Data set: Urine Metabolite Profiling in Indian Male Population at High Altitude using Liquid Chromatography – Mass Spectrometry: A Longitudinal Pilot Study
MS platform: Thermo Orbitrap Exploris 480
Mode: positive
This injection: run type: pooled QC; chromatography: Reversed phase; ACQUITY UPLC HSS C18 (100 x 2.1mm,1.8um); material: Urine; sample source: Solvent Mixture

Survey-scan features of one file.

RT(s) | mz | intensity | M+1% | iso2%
445 | 318.1380 | 6.0e6 | - | -
445 | 643.3811 | 5.9e6 | - | -
445 | 373.2227 | 3.7e6 | - | -
445 | 379.1749 | 1.9e6 | - | -
446 | 495.2235 | 1.6e7 | - | -
446 | 572.2711 | 1.0e7 | - | -
446 | 428.3016 | 7.2e6 | - | -
446 | 382.2596 | 6.9e6 | 20 | -
446 | 253.1803 | 6.6e6 | - | -
446 | 319.1909 | 5.2e6 | - | -
446 | 269.2268 | 4.1e6 | - | -
446 | 513.2339 | 4.1e6 | - | -
446 | 530.2606 | 3.8e6 | - | -
446 | 516.2450 | 3.7e6 | - | -
446 | 179.1433 | 3.0e6 | - | -
446 | 373.2743 | 3.0e6 | - | -
446 | 379.2123 | 2.8e6 | - | -
446 | 463.2698 | 2.8e6 | - | -
446 | 287.2374 | 2.7e6 | - | -
447 | 298.1841 | 1.0e7 | 25 | -
447 | 626.3540 | 9.4e6 | 31 | -
447 | 555.3285 | 9.0e6 | - | -
447 | 532.3126 | 6.4e6 | - | -
447 | 311.1970 | 5.4e6 | - | -
447 | 682.3629 | 4.6e6 | - | -
447 | 135.0807 | 3.9e6 | - | -
447 | 161.1327 | 2.9e6 | - | -
447 | 466.1982 | 2.8e6 | - | -
447 | 321.2065 | 1.9e6 | - | -
447 | 445.2440 | 9.1e6 | 18 | -
447 | 318.2103 | 5.5e6 | - | -
447 | 530.3333 | 5.4e6 | 26 | -
447 | 523.2870 | 4.7e6 | - | -
447 | 251.2010 | 3.4e6 | - | -
447 | 427.2336 | 3.0e6 | - | -
447 | 454.2445 | 3.0e6 | - | -
447 | 287.2222 | 2.7e6 | - | -
447 | 269.2115 | 2.6e6 | - | -
447 | 485.2370 | 2.1e6 | - | -
447 | 226.1442 | 2.0e6 | - | -
